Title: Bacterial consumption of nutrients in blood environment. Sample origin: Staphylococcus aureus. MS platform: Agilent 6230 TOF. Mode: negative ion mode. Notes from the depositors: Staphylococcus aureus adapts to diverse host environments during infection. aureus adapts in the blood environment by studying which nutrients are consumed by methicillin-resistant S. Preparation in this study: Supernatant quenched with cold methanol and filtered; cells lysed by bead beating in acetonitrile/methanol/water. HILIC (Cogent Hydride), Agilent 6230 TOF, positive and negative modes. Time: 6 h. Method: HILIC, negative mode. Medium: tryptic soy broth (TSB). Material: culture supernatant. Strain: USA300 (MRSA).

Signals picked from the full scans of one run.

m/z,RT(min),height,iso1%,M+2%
546.263,11.69,3.2e4,-,-
422.216,11.69,2.5e4,-,-
386.239,11.69,2.4e4,25,-
293.134,11.69,1.9e4,-,-
375.137,11.69,1.9e4,-,-
296.133,11.69,1.5e4,-,-
575.292,11.69,1.5e4,55,-
522.274,11.69,1.4e4,-,-
586.352,11.69,1.3e4,-,-
535.247,11.69,9.4e3,-,-
469.211,11.69,8.4e3,-,-
238.931,11.69,8.2e3,-,-
362.129,11.69,8.0e3,-,-
319.063,11.69,7.5e3,-,-
278.964,11.69,7.3e3,-,-
429.219,11.69,6.8e3,-,-
543.296,11.70,4.0e4,39,-
1158.093,11.70,3.0e4,-,-
507.264,11.70,2.4e4,-,-
312.129,11.70,1.9e4,-,-
654.364,11.70,1.8e4,44,-
293.138,11.70,1.8e4,-,-
808.398,11.70,1.8e4,49,-
190.037,11.70,1.7e4,-,-
438.208,11.70,1.6e4,-,-
508.256,11.70,1.5e4,-,-
457.273,11.70,1.3e4,-,-
245.023,11.70,1.2e4,-,-
424.208,11.70,1.2e4,-,-
1156.634,11.70,9.7e3,66,-
414.243,11.70,8.9e3,-,-
598.352,11.70,8.9e3,-,-
329.116,11.70,7.9e3,-,-
348.170,11.70,7.9e3,-,-
552.277,11.70,7.8e3,-,-
630.334,11.70,7.4e3,-,-
90.136,11.70,7.3e3,-,-
306.918,11.70,7.2e3,-,-
316.947,11.70,7.1e3,-,-
349.058,11.70,6.3e3,-,-
610.311,11.70,6.2e3,-,-
577.302,11.70,6.1e3,-,-
192.035,11.70,5.7e3,-,-
526.250,11.72,4.5e4,-,-
277.070,11.72,2.0e4,-,-
1134.651,11.72,1.8e4,73,27
382.184,11.72,1.6e4,-,-
304.101,11.72,1.6e4,-,-
348.109,11.72,1.6e4,-,-
506.225,11.72,1.6e4,-,-
473.267,11.72,1.4e4,-,-
370.147,11.72,1.4e4,-,-
365.109,11.72,1.4e4,-,-
554.300,11.72,1.3e4,-,-
479.205,11.72,1.2e4,-,-
341.215,11.72,9.0e3,-,-
468.222,11.72,8.8e3,-,-
459.247,11.72,8.7e3,-,-
351.084,11.72,8.0e3,-,-
218.961,11.72,7.6e3,-,-
705.316,11.72,6.1e3,-,-
431.024,11.72,5.6e3,-,-
112.039,11.74,3.1e4,-,-
417.165,11.74,2.2e4,-,-
314.132,11.74,2.1e4,33,-
463.201,11.74,1.8e4,-,-
361.146,11.74,1.7e4,-,-
263.072,11.74,1.2e4,-,-
478.232,11.74,1.1e4,-,-
504.197,11.74,1.0e4,-,-
419.163,11.74,9.2e3,-,-
356.156,11.74,8.9e3,-,-
361.071,11.74,7.0e3,-,-
619.295,11.74,6.6e3,-,-
382.120,11.75,4.3e4,-,-
261.075,11.75,3.4e4,-,-
339.091,11.75,3.4e4,17,-
463.285,11.75,2.4e4,29,-
268.053,11.75,2.0e4,-,-
326.146,11.75,1.7e4,-,-
208.933,11.75,1.4e4,-,-
650.351,11.75,1.3e4,44,-
1159.096,11.75,1.0e4,-,-
317.180,11.75,8.9e3,-,-
615.335,11.75,8.2e3,-,-
398.247,11.75,7.2e3,-,-
589.321,11.75,6.9e3,-,-
352.109,11.77,4.2e4,-,-
454.231,11.77,2.9e4,36,-
298.150,11.77,2.9e4,-,-
367.155,11.77,2.4e4,-,-
448.231,11.77,1.9e4,-,-
433.276,11.77,1.6e4,-,-
476.219,11.77,1.3e4,-,-
279.128,11.77,1.2e4,-,-
588.331,11.77,1.1e4,-,-
301.111,11.77,1.1e4,-,-
388.217,11.77,9.8e3,-,-
358.205,11.77,9.3e3,-,-
666.294,11.77,8.3e3,-,-
